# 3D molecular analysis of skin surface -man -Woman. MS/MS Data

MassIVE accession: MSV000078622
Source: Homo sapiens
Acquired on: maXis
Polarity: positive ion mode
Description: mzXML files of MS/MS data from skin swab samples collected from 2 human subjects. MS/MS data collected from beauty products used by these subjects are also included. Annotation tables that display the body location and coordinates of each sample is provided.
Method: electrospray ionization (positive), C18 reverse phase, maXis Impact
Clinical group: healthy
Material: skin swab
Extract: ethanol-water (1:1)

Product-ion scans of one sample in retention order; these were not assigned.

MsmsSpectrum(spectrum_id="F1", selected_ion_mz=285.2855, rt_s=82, mz_array=np.array([133.088, 135.123, 179.875, 191.184, 205.111, 209.948, 221.251, 247.246, 283.225, 283.258]), intensity_array=np.array([508, 803, 836, 672, 738, 492, 525, 656, 1000, 836]))

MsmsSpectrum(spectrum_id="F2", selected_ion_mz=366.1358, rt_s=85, mz_array=np.array([104.105, 164.923, 178.086, 181.030, 271.876, 273.049, 321.111, 327.063, 328.089, 337.822, 348.321, 350.281]), intensity_array=np.array([491, 667, 1000, 526, 649, 632, 526, 614, 474, 649, 860, 632]))

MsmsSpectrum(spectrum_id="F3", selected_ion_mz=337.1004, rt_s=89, mz_array=np.array([107.089, 140.924, 154.053, 160.995, 245.734, 249.040, 254.066, 293.177, 316.018, 335.219, 337.103]), intensity_array=np.array([248, 224, 114, 94, 169, 181, 35, 157, 177, 173, 1000]))

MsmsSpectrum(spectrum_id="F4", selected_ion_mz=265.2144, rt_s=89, mz_array=np.array([152.056, 157.989, 211.025, 245.092, 248.161, 249.081, 249.257, 262.958]), intensity_array=np.array([1000, 790, 912, 947, 105, 737, 667, 667]))

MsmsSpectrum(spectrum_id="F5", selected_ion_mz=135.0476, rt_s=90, mz_array=np.array([109.086, 111.122, 115.938]), intensity_array=np.array([1000, 750, 691]))

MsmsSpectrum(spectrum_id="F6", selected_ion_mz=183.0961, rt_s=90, mz_array=np.array([97.964, 98.965, 114.956, 126.056, 138.066, 140.953, 141.080, 141.959, 146.932, 147.925, 159.970, 167.107, 180.998, 181.057]), intensity_array=np.array([327, 398, 407, 504, 319, 531, 460, 1000, 239, 345, 664, 363, 327, 239]))

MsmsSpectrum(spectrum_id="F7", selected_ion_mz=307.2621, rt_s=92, mz_array=np.array([115.995, 119.090, 143.104, 171.015, 250.040, 266.056, 271.784, 274.083, 288.201, 289.195, 304.925, 305.259, 307.258]), intensity_array=np.array([958, 687, 667, 750, 708, 875, 104, 833, 583, 583, 646, 1000, 646]))

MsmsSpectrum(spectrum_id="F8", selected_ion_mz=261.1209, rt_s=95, mz_array=np.array([121.063, 131.961, 198.112, 205.020, 216.048, 245.027, 258.946]), intensity_array=np.array([633, 1000, 898, 633, 755, 857, 633]))

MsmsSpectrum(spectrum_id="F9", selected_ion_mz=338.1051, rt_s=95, mz_array=np.array([158.936, 201.886, 205.120, 205.168, 208.219, 224.070, 225.111, 242.866, 262.945, 278.243, 295.193, 311.185, 311.213, 321.208]), intensity_array=np.array([733, 733, 556, 378, 133, 622, 333, 711, 911, 1000, 1000, 756, 911, 756]))

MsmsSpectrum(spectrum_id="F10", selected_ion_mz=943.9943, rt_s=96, mz_array=np.array([537.039, 557.027, 616.688, 739.785, 817.389, 829.101, 880.867, 943.984]), intensity_array=np.array([129, 259, 293, 52, 233, 319, 302, 1000]))

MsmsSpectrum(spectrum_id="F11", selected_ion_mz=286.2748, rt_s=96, mz_array=np.array([93.064, 191.024, 196.178, 202.971, 242.975, 242.996, 264.957, 284.144, 284.268, 286.278]), intensity_array=np.array([844, 622, 1000, 978, 644, 311, 489, 711, 867, 978]))

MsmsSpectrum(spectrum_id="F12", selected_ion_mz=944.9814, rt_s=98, mz_array=np.array([346.126, 365.142, 527.927, 606.652, 607.883, 613.145, 663.793, 753.097, 771.478, 776.051, 804.439, 834.998, 853.038, 944.986]), intensity_array=np.array([280, 427, 494, 440, 427, 680, 680, 587, 573, 1000, 547, 453, 293, 907]))
